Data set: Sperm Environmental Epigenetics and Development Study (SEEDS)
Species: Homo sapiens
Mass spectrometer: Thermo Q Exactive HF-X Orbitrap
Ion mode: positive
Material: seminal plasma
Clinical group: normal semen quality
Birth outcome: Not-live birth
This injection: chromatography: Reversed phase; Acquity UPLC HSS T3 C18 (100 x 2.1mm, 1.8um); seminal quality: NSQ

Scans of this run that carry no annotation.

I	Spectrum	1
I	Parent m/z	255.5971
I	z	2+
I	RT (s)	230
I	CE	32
ProductMz, Int.
72.0808, 44
84.0443, 19
84.0809, 24
118.0868, 21
129.1024, 100
174.0500, 18
192.0546, 51
222.1246, 16
240.1335, 29
247.0844, 28
254.0333, 25
255.5970, 42
257.1606, 61
272.0438, 80
//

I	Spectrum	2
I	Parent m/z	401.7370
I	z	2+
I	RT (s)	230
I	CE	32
ProductMz, Int.
84.0443, 10
84.0808, 50
129.1023, 100
130.0864, 9
147.1133, 12
204.1343, 38
240.1341, 24
315.1681, 21
333.1749, 15
392.7318, 66
393.2319, 23
401.7379, 19
432.2405, 11
545.3254, 19
//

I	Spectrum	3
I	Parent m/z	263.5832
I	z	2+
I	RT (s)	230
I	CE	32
ProductMz, Int.
72.0808, 92
84.0441, 21
118.0861, 27
129.1019, 17
169.0522, 32
231.0652, 100
232.0681, 24
240.5804, 20
245.0827, 20
266.0575, 21
284.0695, 20
311.0807, 22
312.0659, 22
337.0958, 25
//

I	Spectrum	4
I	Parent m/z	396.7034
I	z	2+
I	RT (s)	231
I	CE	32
ProductMz, Int.
84.0808, 17
88.0396, 16
110.0717, 11
120.0809, 26
129.1026, 21
130.0659, 20
132.0806, 26
143.0464, 28
158.0853, 13
159.0916, 20
274.1171, 34
339.1903, 27
396.7042, 100
491.2939, 45
//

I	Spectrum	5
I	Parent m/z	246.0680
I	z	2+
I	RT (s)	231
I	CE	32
ProductMz, Int.
158.1171, 31
183.9123, 100
185.9294, 17
191.0730, 31
199.9424, 26
201.9211, 26
213.9602, 35
217.9536, 42
219.0528, 57
219.5533, 16
227.9363, 23
228.0575, 45
231.9698, 25
265.0420, 46
//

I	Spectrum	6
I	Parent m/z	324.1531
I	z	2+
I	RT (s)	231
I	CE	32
ProductMz, Int.
72.0807, 29
84.0442, 14
88.0389, 20
102.0549, 18
110.0707, 19
127.0872, 16
142.0844, 12
187.1077, 100
215.1047, 12
269.6820, 26
278.6855, 43
301.6882, 47
302.1915, 13
433.2034, 58
//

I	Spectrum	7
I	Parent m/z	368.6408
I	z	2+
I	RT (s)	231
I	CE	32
ProductMz, Int.
60.0445, 12
70.0652, 38
84.0814, 21
86.0967, 8
110.0715, 100
129.1031, 36
140.0688, 10
166.0637, 8
173.1290, 17
240.1317, 13
247.0318, 12
265.0420, 47
287.1850, 8
359.6414, 11
//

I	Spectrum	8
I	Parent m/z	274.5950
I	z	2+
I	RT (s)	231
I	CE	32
ProductMz, Int.
53.5906, 5
60.0811, 8
60.7160, 5
66.2878, 6
85.0284, 63
113.0597, 100
114.0630, 5
144.1024, 8
215.0912, 28
425.0521, 7
//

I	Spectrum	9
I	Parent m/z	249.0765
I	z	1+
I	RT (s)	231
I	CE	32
ProductMz, Int.
62.2717, 1
93.0434, 1
231.0661, 5
249.0765, 100
//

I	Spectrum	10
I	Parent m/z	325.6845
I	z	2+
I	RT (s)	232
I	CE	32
ProductMz, Int.
70.0653, 100
86.0968, 5
99.0917, 4
110.0716, 54
122.0712, 3
150.0665, 5
187.1080, 33
194.1038, 52
325.6845, 20
367.2086, 10
395.2031, 11
464.2636, 5
581.3045, 4
//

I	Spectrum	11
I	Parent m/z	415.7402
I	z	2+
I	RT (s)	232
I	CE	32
ProductMz, Int.
72.0809, 100
84.0450, 12
84.0807, 19
86.0965, 19
129.1025, 33
130.0499, 25
136.0623, 55
137.0647, 33
143.1181, 34
147.0761, 38
171.1127, 26
268.1053, 17
269.1080, 38
660.3764, 20
//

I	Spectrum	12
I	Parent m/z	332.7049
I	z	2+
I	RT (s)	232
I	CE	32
ProductMz, Int.
72.0806, 6
110.0716, 23
114.1028, 19
139.0841, 7
156.0775, 17
249.1780, 7
258.1840, 7
287.0240, 7
287.7077, 21
288.2069, 11
310.7100, 100
311.2111, 32
406.2986, 6
465.3384, 8
//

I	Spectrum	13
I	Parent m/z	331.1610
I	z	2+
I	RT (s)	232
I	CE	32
ProductMz, Int.
70.0654, 33
72.0812, 41
84.0442, 88
102.0546, 54
112.0877, 23
112.1126, 18
183.1128, 100
233.9872, 16
242.9610, 20
285.0134, 21
304.1519, 28
367.2108, 33
397.1826, 34
496.2525, 33
//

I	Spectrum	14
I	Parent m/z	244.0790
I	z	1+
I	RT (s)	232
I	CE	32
ProductMz, Int.
114.0663, 100
180.0592, 15
181.0637, 20
185.9068, 32
191.0700, 29
213.0538, 13
226.0624, 32
229.9269, 24
229.9977, 12
//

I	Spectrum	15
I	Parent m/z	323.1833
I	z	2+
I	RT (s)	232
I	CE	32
ProductMz, Int.
72.0809, 29
84.0809, 7
95.0605, 7
110.0715, 7
129.1024, 100
157.0975, 14
239.1507, 11
240.1341, 11
269.1813, 14
278.1866, 25
278.6875, 8
301.1893, 29
301.6913, 10
472.2437, 8
//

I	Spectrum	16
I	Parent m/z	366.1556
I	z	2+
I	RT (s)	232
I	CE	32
ProductMz, Int.
83.1458, 4
84.0812, 5
110.0722, 10
112.1126, 7
138.0548, 19
140.0685, 100
156.0763, 4
168.0656, 7
204.0856, 5
215.7499, 4
272.3785, 4
291.0420, 15
302.7628, 5
302.8350, 5
//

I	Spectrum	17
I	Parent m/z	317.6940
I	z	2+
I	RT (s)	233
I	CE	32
ProductMz, Int.
70.0651, 28
84.0446, 20
84.0808, 25
85.0281, 47
86.0964, 21
93.0690, 22
110.0714, 100
115.0749, 23
136.0620, 36
241.1063, 28
264.1834, 34
295.6993, 21
299.2021, 30
317.6962, 75
//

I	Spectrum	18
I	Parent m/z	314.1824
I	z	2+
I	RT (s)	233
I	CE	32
ProductMz, Int.
70.0653, 28
84.0444, 10
86.0966, 23
97.0289, 10
110.0716, 21
152.0569, 43
166.0973, 14
225.6336, 10
248.6351, 49
257.6399, 12
300.0619, 20
305.1770, 100
305.6792, 34
314.1810, 42
//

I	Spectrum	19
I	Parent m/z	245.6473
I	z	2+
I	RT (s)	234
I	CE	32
ProductMz, Int.
56.0498, 33
74.0601, 74
84.0445, 52
84.0808, 32
86.0965, 22
129.1024, 100
222.1237, 9
236.6417, 6
240.1342, 39
245.6477, 6
258.1445, 7
260.1969, 11
371.2288, 14
389.2397, 10
//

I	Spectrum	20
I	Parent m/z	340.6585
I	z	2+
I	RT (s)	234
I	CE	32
ProductMz, Int.
70.0651, 56
84.0812, 52
85.0284, 100
110.0713, 68
112.1978, 37
119.9280, 26
120.0812, 76
129.1027, 91
207.1135, 81
281.1050, 29
298.6341, 68
304.1618, 53
403.2339, 50
//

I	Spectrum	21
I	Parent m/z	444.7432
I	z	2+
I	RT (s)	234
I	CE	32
ProductMz, Int.
70.0654, 16
72.0809, 69
84.0444, 27
84.0806, 37
86.0964, 46
88.0397, 15
102.0551, 19
110.0716, 100
129.1022, 51
130.0502, 16
147.0760, 28
201.1239, 51
389.1922, 15
660.3671, 20
//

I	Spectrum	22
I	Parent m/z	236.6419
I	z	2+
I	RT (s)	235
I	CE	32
ProductMz, Int.
56.0498, 47
58.0655, 6
74.0599, 6
84.0444, 75
84.0809, 31
86.0964, 19
129.1023, 100
130.1055, 5
185.0921, 7
222.1234, 10
240.1342, 38
258.1450, 7
260.1971, 8
371.2289, 13
//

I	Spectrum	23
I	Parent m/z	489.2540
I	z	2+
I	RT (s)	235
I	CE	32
ProductMz, Int.
74.0602, 7
84.0808, 23
102.0551, 7
129.1024, 87
140.0699, 6
147.0768, 6
203.1026, 15
231.0973, 8
240.1356, 9
243.1702, 7
260.1969, 39
432.7126, 24
433.2143, 8
489.2548, 100
//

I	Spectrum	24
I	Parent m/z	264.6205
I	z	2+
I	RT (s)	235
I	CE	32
ProductMz, Int.
84.0809, 11
86.0965, 16
132.1020, 3
197.0224, 3
214.0970, 6
226.0029, 11
233.6023, 9
234.0948, 13
234.5960, 3
242.6077, 100
243.1095, 20
244.0133, 5
251.6136, 7
260.1978, 7
//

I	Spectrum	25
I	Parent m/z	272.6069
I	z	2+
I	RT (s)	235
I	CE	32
ProductMz, Int.
84.0810, 40
86.0965, 96
132.1022, 30
218.5849, 25
241.5876, 45
242.0865, 19
250.5936, 100
251.0956, 19
266.0578, 15
284.0699, 23
294.0542, 28
312.0641, 59
351.0765, 28
369.0844, 20
//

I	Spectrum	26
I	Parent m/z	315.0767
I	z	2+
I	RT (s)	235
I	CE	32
ProductMz, Int.
70.0656, 9
84.0445, 7
84.0810, 6
86.0962, 15
97.0284, 18
112.0875, 6
152.0569, 100
166.0985, 11
248.6355, 15
249.1378, 24
301.0587, 18
305.1768, 18
305.6785, 59
306.1782, 12
//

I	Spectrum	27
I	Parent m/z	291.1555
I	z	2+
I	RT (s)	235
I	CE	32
ProductMz, Int.
60.0446, 38
69.0448, 27
70.0653, 44
86.0964, 28
99.0553, 45
110.0714, 84
117.0660, 57
145.0607, 34
166.0609, 29
187.1078, 100
234.1237, 32
251.1502, 94
262.6450, 35
437.2506, 24
//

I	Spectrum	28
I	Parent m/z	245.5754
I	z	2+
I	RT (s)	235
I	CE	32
ProductMz, Int.
56.0498, 30
74.0601, 70
84.0445, 49
84.0809, 29
86.0964, 21
129.1023, 100
203.1025, 7
222.1246, 9
236.6418, 9
240.1342, 48
258.1444, 9
260.1969, 13
371.2287, 24
389.2402, 17
//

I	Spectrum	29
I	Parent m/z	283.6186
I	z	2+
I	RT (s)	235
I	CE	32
ProductMz, Int.
74.0601, 26
84.0807, 21
86.0972, 21
150.0775, 98
151.0805, 100
155.0823, 26
213.5851, 35
222.5898, 36
244.6028, 40
245.5928, 63
258.5997, 28
266.1120, 42
267.6055, 56
301.0596, 49
//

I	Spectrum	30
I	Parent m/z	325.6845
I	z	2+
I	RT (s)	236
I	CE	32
ProductMz, Int.
60.0446, 26
70.0653, 100
84.0810, 10
86.0968, 11
110.0715, 57
129.1021, 15
152.1437, 12
187.1081, 35
325.6837, 22
367.2103, 10
389.1948, 11
395.2059, 12
402.2214, 24
445.7401, 29
//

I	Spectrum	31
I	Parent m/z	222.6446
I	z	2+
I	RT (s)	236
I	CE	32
ProductMz, Int.
120.0809, 46
207.0324, 16
209.0114, 4
225.0430, 100
227.0217, 9
//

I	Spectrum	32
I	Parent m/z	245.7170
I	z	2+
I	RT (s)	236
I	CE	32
ProductMz, Int.
56.0498, 28
74.0601, 65
84.0444, 47
84.0808, 31
86.0963, 17
129.1025, 100
130.1060, 7
185.0925, 7
222.1246, 9
240.1344, 48
258.1472, 9
260.1966, 12
371.2270, 19
389.2386, 11
//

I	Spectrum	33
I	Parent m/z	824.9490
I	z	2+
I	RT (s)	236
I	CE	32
ProductMz, Int.
129.1023, 7
156.0767, 3
201.1237, 11
229.1184, 4
266.1627, 4
343.1609, 7
414.1999, 7
756.4181, 9
756.9112, 4
816.4373, 3
824.9427, 100
857.4628, 5
985.5596, 7
1122.6155, 5
//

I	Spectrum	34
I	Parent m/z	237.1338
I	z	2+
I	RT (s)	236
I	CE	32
ProductMz, Int.
56.0498, 48
58.0655, 7
74.0600, 5
84.0445, 74
84.0809, 33
86.0966, 20
129.1023, 100
130.1054, 6
185.0919, 7
222.1230, 11
240.1339, 37
258.1463, 8
260.1966, 10
371.2289, 14
//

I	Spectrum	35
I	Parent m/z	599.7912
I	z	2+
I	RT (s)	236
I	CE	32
ProductMz, Int.
110.0714, 95
120.0806, 17
129.1026, 12
195.0863, 11
235.1192, 9
319.1412, 16
387.1936, 19
396.1960, 9
477.7312, 94
478.2321, 34
526.2543, 9
590.7847, 14
599.7915, 100
817.3890, 9
//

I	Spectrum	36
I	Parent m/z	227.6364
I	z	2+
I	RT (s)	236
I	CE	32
ProductMz, Int.
56.0498, 17
70.0653, 20
84.0444, 42
84.0808, 10
86.0964, 11
116.0707, 100
129.1021, 20
181.0970, 15
183.9122, 24
201.9225, 7
203.9388, 5
209.0918, 11
213.9238, 5
240.1337, 7
//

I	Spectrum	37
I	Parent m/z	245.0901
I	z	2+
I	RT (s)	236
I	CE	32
ProductMz, Int.
56.0496, 30
74.0600, 59
84.0445, 43
84.0807, 29
86.0970, 16
129.1023, 100
147.1137, 4
222.1234, 9
240.1341, 39
258.1444, 9
260.1987, 12
328.8305, 5
371.2303, 17
389.2445, 12
//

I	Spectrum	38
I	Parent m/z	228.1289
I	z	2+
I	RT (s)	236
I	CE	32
ProductMz, Int.
56.0498, 64
84.0444, 35
84.0809, 30
86.0965, 46
116.0706, 26
117.0745, 20
129.1023, 67
183.9122, 100
185.9273, 14
201.9225, 31
203.9380, 23
213.9223, 19
229.9993, 14
240.1348, 30
//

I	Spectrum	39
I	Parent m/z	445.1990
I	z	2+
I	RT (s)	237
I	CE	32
ProductMz, Int.
70.0650, 27
72.0807, 78
84.0443, 51
84.0806, 49
86.0962, 44
100.0389, 42
102.0544, 49
110.0713, 100
129.1019, 60
130.0490, 23
201.1231, 52
262.1407, 23
302.7822, 21
332.1689, 23
//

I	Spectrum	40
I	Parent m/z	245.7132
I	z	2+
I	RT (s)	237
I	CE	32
ProductMz, Int.
56.0498, 29
74.0601, 70
84.0445, 52
84.0808, 30
86.0964, 19
129.1023, 100
222.1240, 10
236.6427, 9
240.1341, 49
241.1345, 6
258.1434, 8
260.1971, 14
371.2282, 20
389.2390, 15
//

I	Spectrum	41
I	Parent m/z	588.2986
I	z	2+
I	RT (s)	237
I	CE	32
ProductMz, Int.
84.0439, 11
84.0806, 16
86.0966, 19
87.9323, 7
110.0716, 19
129.1022, 52
204.1355, 8
370.6765, 8
474.2346, 15
474.7737, 8
531.7581, 9
550.7774, 11
588.2979, 100
599.7650, 9
//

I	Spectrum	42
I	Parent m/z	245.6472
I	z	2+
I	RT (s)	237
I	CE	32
ProductMz, Int.
56.0496, 29
58.0654, 7
74.0600, 64
84.0443, 42
84.0808, 25
86.0964, 14
129.1026, 100
181.3926, 6
222.1238, 16
240.1337, 37
258.1473, 7
260.1967, 12
371.2289, 26
389.2453, 9
//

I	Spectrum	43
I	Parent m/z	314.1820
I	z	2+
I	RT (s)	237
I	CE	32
ProductMz, Int.
70.0651, 17
86.0961, 19
110.0715, 18
116.0707, 14
166.0981, 14
248.6338, 48
249.1331, 12
257.6375, 16
282.0511, 13
300.0637, 60
305.1770, 100
305.6786, 31
314.1821, 42
322.1535, 10
//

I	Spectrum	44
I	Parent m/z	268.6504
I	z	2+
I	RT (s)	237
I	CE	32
ProductMz, Int.
70.0653, 7
84.0443, 8
86.0965, 98
110.0714, 50
112.0870, 11
132.1021, 24
156.0267, 15
189.1059, 59
189.6065, 9
203.1035, 27
232.0938, 8
240.1454, 14
268.6505, 100
405.1989, 29
//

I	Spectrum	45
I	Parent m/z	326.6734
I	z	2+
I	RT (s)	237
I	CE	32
ProductMz, Int.
56.0498, 24
70.0653, 22
74.0601, 100
84.0446, 63
84.0809, 24
86.0966, 25
203.1024, 38
210.1125, 40
231.0948, 19
255.1337, 20
308.6618, 23
317.6677, 70
318.1693, 22
404.2413, 21
//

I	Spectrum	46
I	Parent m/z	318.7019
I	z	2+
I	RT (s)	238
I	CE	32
ProductMz, Int.
84.0808, 41
110.0715, 13
130.0864, 9
156.0770, 8
256.1856, 7
264.1835, 9
265.1910, 9
273.1889, 11
287.1867, 26
287.6869, 9
295.6991, 8
296.1931, 13
318.7020, 100
352.2477, 13
//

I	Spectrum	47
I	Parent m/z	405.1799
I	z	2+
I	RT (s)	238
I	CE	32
ProductMz, Int.
70.0653, 23
86.0964, 14
110.0714, 100
120.0809, 8
166.0611, 24
178.1339, 13
223.1552, 13
234.1240, 20
251.1497, 30
367.8579, 8
398.7070, 22
482.7515, 39
483.2481, 9
659.3558, 7
//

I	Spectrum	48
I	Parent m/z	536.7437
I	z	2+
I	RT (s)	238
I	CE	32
ProductMz, Int.
84.0807, 9
110.0715, 88
129.1027, 9
253.0933, 12
268.1386, 16
357.6682, 8
421.7169, 22
422.2190, 8
472.6964, 10
527.7407, 13
528.2321, 14
536.7438, 100
590.3341, 10
705.3651, 9
//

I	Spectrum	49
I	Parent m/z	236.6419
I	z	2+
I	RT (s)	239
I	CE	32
ProductMz, Int.
56.0498, 36
73.0470, 12
84.0444, 67
84.0806, 26
86.0964, 22
129.1024, 95
188.9682, 10
204.9648, 21
206.9808, 11
207.0696, 46
222.9784, 25
223.0639, 100
240.1375, 31
371.2345, 11
//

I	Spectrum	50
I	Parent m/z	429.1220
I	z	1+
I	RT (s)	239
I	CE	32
ProductMz, Int.
217.0488, 1
235.0600, 1
393.1002, 2
411.1119, 5
429.1218, 100
//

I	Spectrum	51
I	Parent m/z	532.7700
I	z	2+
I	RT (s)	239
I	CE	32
ProductMz, Int.
86.0963, 5
101.0710, 6
102.0552, 7
110.0716, 7
129.0665, 5
147.0767, 8
187.1444, 28
461.5500, 18
461.8785, 9
476.2282, 22
476.7307, 8
532.7708, 100
691.8206, 13
692.3176, 8
//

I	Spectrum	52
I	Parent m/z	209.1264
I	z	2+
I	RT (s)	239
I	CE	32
ProductMz, Int.
69.0700, 38
70.0652, 60
84.0445, 73
86.0964, 32
112.0871, 18
130.0502, 23
133.5840, 22
154.6078, 100
177.6105, 75
181.0971, 57
240.1458, 55
266.1608, 56
286.1507, 17
288.2033, 40
//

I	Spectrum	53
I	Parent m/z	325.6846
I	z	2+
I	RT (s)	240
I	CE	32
ProductMz, Int.
70.0652, 100
84.0805, 4
86.0959, 9
110.0711, 58
129.1016, 5
136.0621, 9
150.0658, 7
187.1082, 33
290.1670, 4
325.6848, 17
367.2062, 9
395.1998, 9
464.2678, 4
581.2962, 4
//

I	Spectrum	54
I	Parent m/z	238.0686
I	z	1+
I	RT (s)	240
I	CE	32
ProductMz, Int.
73.0463, 5
119.0723, 4
120.0803, 4
123.0044, 7
141.0160, 19
146.0965, 41
192.1021, 100
208.0691, 6
224.0649, 29
//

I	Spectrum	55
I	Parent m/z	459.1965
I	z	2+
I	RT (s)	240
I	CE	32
ProductMz, Int.
72.0808, 100
84.0443, 30
84.0804, 23
102.0546, 13
110.0710, 22
129.1019, 43
136.0755, 30
159.0767, 17
185.0924, 26
229.0821, 32
240.1332, 18
262.1425, 18
572.2191, 13
661.3061, 12
//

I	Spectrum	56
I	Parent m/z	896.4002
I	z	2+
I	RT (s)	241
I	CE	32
ProductMz, Int.
129.1033, 3
215.1044, 4
253.0935, 7
638.8029, 8
639.3097, 3
696.3145, 9
696.8143, 5
789.3599, 11
789.8520, 8
887.4128, 5
887.8873, 7
888.3862, 3
896.3902, 100
1024.5070, 4
//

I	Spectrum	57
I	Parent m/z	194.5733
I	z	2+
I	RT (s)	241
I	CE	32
ProductMz, Int.
84.9597, 13
103.9390, 5
120.0445, 100
125.0707, 3
134.9586, 3
135.0444, 5
147.9653, 9
//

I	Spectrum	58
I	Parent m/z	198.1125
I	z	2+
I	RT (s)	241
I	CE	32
ProductMz, Int.
54.5769, 5
70.0652, 7
71.0490, 5
80.6923, 4
84.9589, 5
95.0858, 5
135.0843, 5
139.0386, 6
163.0756, 10
168.9747, 12
181.0860, 47
184.9688, 26
198.1132, 100
337.6761, 5
//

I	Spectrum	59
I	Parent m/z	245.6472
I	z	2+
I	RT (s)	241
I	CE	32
ProductMz, Int.
56.0499, 27
74.0601, 60
84.0445, 43
84.0807, 28
86.0965, 19
129.1023, 100
186.1241, 8
222.1251, 11
236.6430, 9
240.1341, 46
260.1970, 13
371.2278, 22
389.2380, 14
419.2270, 9
//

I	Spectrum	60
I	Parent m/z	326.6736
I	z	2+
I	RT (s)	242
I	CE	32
ProductMz, Int.
56.0495, 26
70.0652, 27
74.0601, 100
84.0446, 65
84.0806, 28
86.0966, 31
140.0701, 21
203.1034, 46
241.1533, 30
308.6636, 35
317.6683, 89
318.1683, 27
338.2051, 25
467.2451, 23
//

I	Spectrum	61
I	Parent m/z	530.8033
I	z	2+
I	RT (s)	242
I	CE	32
ProductMz, Int.
84.0808, 29
129.1023, 100
130.0500, 6
147.0764, 10
186.1239, 18
203.1029, 12
234.1085, 10
415.7583, 11
419.2249, 8
472.2758, 10
490.2620, 14
530.8040, 70
589.3313, 12
702.4174, 7
//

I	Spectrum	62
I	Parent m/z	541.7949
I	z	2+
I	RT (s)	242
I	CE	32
ProductMz, Int.
84.0445, 3
84.0808, 12
129.1022, 31
140.0704, 5
147.0762, 4
203.1026, 10
426.7485, 6
491.2908, 4
512.2437, 5
541.7941, 100
611.3111, 10
724.4003, 13
725.3996, 4
852.4925, 7
//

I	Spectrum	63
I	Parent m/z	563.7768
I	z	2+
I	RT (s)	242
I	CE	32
ProductMz, Int.
191.0404, 7
448.7297, 4
508.3206, 1
526.7576, 3
541.7640, 6
542.2626, 3
548.7714, 7
549.2706, 4
554.7704, 3
555.2704, 1
563.7766, 100
874.4846, 1
1074.5657, 2
1104.5693, 3
//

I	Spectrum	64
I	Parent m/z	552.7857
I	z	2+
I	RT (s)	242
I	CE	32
ProductMz, Int.
84.0810, 2
129.0664, 2
129.1022, 2
234.1086, 2
488.7566, 4
530.7714, 4
543.7708, 2
544.2717, 5
544.7726, 2
552.7854, 100
852.4846, 2
954.5249, 2
1082.5791, 6
1083.5801, 3
//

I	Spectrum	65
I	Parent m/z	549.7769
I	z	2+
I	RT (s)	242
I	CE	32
ProductMz, Int.
84.0443, 4
84.0808, 5
129.1021, 6
254.1340, 4
262.6469, 6
318.1788, 8
411.2140, 8
433.2270, 6
434.7289, 5
485.7481, 5
527.7631, 8
540.7703, 6
541.2662, 10
549.7773, 100
//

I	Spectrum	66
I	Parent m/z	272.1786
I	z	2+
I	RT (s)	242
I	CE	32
ProductMz, Int.
56.0497, 27
72.0808, 52
74.0600, 100
84.0444, 63
84.0807, 33
86.0964, 55
129.1023, 83
138.1276, 23
183.1494, 17
203.1028, 27
240.1335, 25
295.1651, 18
313.2604, 27
442.3009, 20
//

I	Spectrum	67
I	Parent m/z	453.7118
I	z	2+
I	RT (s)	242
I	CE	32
ProductMz, Int.
84.0445, 33
84.0807, 15
86.0961, 12
101.0709, 15
102.0550, 12
110.0717, 16
129.0665, 21
129.1017, 15
130.0499, 60
147.0765, 100
201.1234, 23
207.1486, 16
224.1762, 20
240.0954, 17
//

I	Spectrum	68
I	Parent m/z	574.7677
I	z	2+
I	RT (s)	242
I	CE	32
ProductMz, Int.
110.0707, 3
129.1031, 3
191.0407, 9
500.2333, 5
537.7488, 13
538.2493, 5
543.7484, 3
552.7543, 18
553.2571, 9
559.7642, 10
560.2691, 5
565.7603, 3
574.7675, 100
1052.5060, 3
//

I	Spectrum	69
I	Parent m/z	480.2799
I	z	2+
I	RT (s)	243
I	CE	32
ProductMz, Int.
84.0808, 22
129.1023, 100
186.1240, 19
222.1241, 9
240.1339, 29
258.1451, 8
371.2287, 10
419.2238, 9
471.2754, 20
471.7774, 8
480.2799, 32
490.2623, 19
589.3304, 13
702.4135, 11
//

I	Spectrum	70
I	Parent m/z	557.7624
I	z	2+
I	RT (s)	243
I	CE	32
ProductMz, Int.
84.0807, 42
129.1022, 80
419.1971, 24
484.2363, 32
526.2427, 33
526.7427, 56
527.2433, 26
535.2504, 54
535.7505, 87
536.2491, 37
548.7586, 36
549.2521, 29
551.2436, 37
557.7592, 100
//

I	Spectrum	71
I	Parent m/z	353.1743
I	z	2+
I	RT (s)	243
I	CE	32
ProductMz, Int.
72.0809, 27
74.0604, 17
84.0446, 19
84.0808, 41
86.0964, 68
88.0395, 29
129.1022, 100
132.1020, 23
175.0715, 14
186.1241, 13
272.1788, 15
419.2226, 13
490.2619, 13
574.2476, 10
//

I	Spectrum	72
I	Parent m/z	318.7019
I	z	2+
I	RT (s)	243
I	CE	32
ProductMz, Int.
60.0809, 27
69.0699, 38
85.0284, 73
86.0965, 44
97.0648, 38
115.0755, 100
139.0756, 25
157.0863, 36
205.0809, 18
241.1068, 68
256.1866, 17
265.1910, 35
296.7074, 51
297.2087, 17
//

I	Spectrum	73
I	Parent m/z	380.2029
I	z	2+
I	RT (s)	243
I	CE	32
ProductMz, Int.
70.0652, 25
72.0809, 69
84.0447, 35
84.0810, 53
86.0966, 25
87.0556, 26
88.0396, 51
101.0710, 20
129.1023, 100
172.0725, 30
209.0937, 18
226.1197, 17
240.1335, 23
355.1645, 16
//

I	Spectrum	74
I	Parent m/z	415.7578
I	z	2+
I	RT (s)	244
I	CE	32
ProductMz, Int.
84.0808, 69
86.0964, 27
110.0714, 10
129.1023, 100
130.0496, 8
147.0768, 8
186.1240, 20
197.1640, 7
257.1620, 7
407.2477, 6
415.7582, 50
490.2622, 9
565.3021, 8
589.3351, 12
//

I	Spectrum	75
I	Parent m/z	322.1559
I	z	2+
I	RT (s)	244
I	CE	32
ProductMz, Int.
72.0807, 100
74.0601, 27
84.0445, 78
84.0804, 42
86.0962, 44
88.0390, 31
101.0712, 23
110.0714, 23
129.1021, 49
134.0443, 62
209.1644, 21
218.8696, 22
231.0951, 20
238.1191, 41
//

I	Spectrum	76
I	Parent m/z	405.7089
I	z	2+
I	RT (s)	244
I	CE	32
ProductMz, Int.
84.0447, 31
84.0811, 63
86.0964, 100
87.0556, 17
110.0718, 76
129.1016, 58
164.0822, 96
292.1420, 16
309.6552, 18
318.1672, 19
375.1979, 23
382.7097, 30
383.7188, 67
384.2180, 24
//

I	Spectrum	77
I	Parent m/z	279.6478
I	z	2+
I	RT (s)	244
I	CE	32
ProductMz, Int.
72.0812, 25
98.0961, 45
102.0558, 24
104.1069, 22
112.1122, 24
149.0230, 100
208.8838, 21
215.1252, 25
221.0196, 40
234.1118, 30
236.1070, 25
239.1499, 61
262.1084, 34
279.6477, 64
//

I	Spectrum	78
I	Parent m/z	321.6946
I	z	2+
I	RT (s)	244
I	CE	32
ProductMz, Int.
72.0805, 33
81.0695, 22
84.0445, 42
84.0806, 28
85.0286, 100
86.0315, 42
86.0961, 24
95.0855, 31
96.0883, 22
99.0804, 42
100.0835, 30
110.0711, 24
134.0439, 19
145.0492, 29
//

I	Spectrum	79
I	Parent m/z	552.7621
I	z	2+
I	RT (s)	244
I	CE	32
ProductMz, Int.
84.0809, 65
86.0968, 31
110.0715, 100
111.0740, 17
129.1025, 57
156.0762, 19
201.1237, 69
202.1268, 23
507.2534, 25
713.3707, 24
749.3951, 74
749.8782, 34
817.9229, 78
818.4288, 53
//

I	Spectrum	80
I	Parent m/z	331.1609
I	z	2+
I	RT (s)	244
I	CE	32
ProductMz, Int.
70.0653, 100
72.0806, 23
84.0443, 72
84.0805, 37
102.0550, 53
110.0720, 100
112.0870, 22
129.1024, 20
130.0513, 31
183.1138, 94
211.1101, 23
367.2099, 26
397.1802, 34
496.2529, 34
//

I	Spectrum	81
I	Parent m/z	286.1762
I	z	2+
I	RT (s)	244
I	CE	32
ProductMz, Int.
64.8054, 48
70.0654, 49
72.0804, 52
74.0607, 95
84.0808, 100
86.0968, 78
106.5076, 43
129.1017, 83
221.1470, 43
274.0663, 52
//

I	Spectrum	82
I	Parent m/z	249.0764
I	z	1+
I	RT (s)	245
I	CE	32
ProductMz, Int.
84.0437, 4
93.8988, 3
110.0705, 10
166.0609, 3
174.9001, 3
176.0814, 4
220.9064, 3
221.1029, 8
231.0654, 3
234.9509, 8
249.0753, 100
//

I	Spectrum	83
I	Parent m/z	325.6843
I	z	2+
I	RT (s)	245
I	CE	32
ProductMz, Int.
70.0653, 100
84.0808, 7
86.0962, 10
110.0714, 52
155.1183, 6
183.1133, 12
187.1076, 32
205.0972, 9
222.1241, 6
325.6845, 26
367.2086, 10
395.2031, 11
464.2629, 6
581.3083, 6
//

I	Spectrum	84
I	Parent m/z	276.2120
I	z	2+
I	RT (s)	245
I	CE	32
ProductMz, Int.
58.0652, 18
81.0699, 30
84.0803, 34
85.0292, 14
99.0808, 20
110.0711, 34
112.1120, 37
234.6562, 18
243.6611, 54
244.1574, 20
252.6675, 100
253.1673, 19
267.1947, 46
267.6945, 17
//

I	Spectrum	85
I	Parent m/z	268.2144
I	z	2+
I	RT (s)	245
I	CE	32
ProductMz, Int.
58.0654, 27
84.0808, 28
112.1121, 36
213.1618, 14
222.1676, 9
250.6960, 28
251.1976, 10
259.2123, 7
259.7014, 100
260.2031, 29
268.2144, 94
389.2788, 6
407.2902, 23
478.3639, 8
//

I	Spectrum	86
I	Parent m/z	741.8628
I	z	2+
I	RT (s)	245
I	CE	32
ProductMz, Int.
110.0715, 12
129.1021, 11
157.0971, 6
187.1441, 46
215.1392, 8
216.0982, 5
218.1497, 7
570.2908, 5
590.2753, 7
634.7973, 100
635.2968, 41
741.8670, 56
1268.5903, 12
1269.5769, 5
//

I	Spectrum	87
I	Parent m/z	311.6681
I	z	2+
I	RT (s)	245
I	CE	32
ProductMz, Int.
56.0497, 26
74.0601, 100
84.0445, 63
84.0810, 29
86.0963, 31
203.1018, 41
284.6514, 20
293.6571, 33
302.6628, 59
303.1646, 19
319.1311, 21
336.1549, 28
338.2063, 47
467.2495, 42
//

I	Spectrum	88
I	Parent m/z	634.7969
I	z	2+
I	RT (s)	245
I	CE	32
ProductMz, Int.
101.0710, 9
105.0660, 4
110.0714, 17
129.1023, 15
157.0973, 9
185.0923, 5
216.0984, 6
218.1499, 8
586.2711, 4
590.2744, 9
590.7711, 4
625.7932, 6
626.2900, 7
634.7974, 100
//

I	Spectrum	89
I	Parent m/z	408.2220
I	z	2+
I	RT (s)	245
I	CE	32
ProductMz, Int.
84.0448, 13
84.0808, 65
86.0964, 43
88.0394, 14
110.0714, 100
129.1023, 40
156.0771, 54
201.1235, 33
379.2035, 27
379.4543, 24
403.4574, 14
403.7054, 36
403.9535, 26
451.7290, 13
//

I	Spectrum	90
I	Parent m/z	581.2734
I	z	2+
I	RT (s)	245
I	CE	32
ProductMz, Int.
84.0443, 29
84.0810, 35
102.0554, 25
110.0712, 51
129.1024, 52
130.0500, 46
141.0658, 35
147.0766, 71
159.0766, 47
187.0716, 36
217.0820, 29
234.1083, 100
488.2382, 20
928.4525, 22
//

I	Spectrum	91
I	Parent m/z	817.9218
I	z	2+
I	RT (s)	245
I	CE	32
ProductMz, Int.
676.3581, 5
676.8574, 4
691.8809, 8
692.3763, 5
740.4033, 2
740.8830, 5
749.3958, 32
749.8846, 20
750.3713, 5
760.4121, 6
760.9025, 4
808.9107, 3
809.4078, 4
817.9258, 100
//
